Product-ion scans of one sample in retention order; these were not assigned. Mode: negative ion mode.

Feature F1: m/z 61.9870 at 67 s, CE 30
61.9870:100

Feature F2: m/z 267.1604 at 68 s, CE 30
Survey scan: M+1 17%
223.1701:100 267.1604:6

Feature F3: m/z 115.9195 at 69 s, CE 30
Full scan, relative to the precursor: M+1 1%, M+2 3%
57.9744:100 115.9193:43 89.0133:36

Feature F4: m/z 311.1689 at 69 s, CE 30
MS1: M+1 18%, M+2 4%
311.1690:100 183.0114:4 77.7903:1

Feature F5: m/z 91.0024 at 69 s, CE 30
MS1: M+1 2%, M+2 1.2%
87.6473:100 62.7602:84

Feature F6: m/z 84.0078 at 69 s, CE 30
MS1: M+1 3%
84.0077:100 51.5947:7

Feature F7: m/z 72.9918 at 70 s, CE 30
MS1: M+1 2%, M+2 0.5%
72.9918:100 51.4104:1 70.8900:1 51.6348:1

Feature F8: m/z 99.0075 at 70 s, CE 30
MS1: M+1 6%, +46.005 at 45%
99.0075:100 71.0125:65

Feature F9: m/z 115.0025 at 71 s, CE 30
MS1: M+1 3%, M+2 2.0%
71.0125:100 115.0022:91 50.0135:88 77.0143:86 70.9526:84 94.9528:80 105.0041:79

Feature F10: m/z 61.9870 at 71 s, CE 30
61.9870:100

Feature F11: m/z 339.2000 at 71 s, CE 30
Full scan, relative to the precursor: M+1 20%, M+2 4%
339.1999:100 183.0115:4

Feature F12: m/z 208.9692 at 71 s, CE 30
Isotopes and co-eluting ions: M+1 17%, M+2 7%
126.9961:100 83.9901:61 80.9639:45 208.9696:14 129.0115:7 102.0008:5

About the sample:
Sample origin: Arabidopsis thaliana
Instrument: Thermo Q Exactive HF hybrid Orbitrap
Material: plant tissue
Method: HILIC amide, negative mode
Title: Arabidopsis Nit1 knockout metabolomics
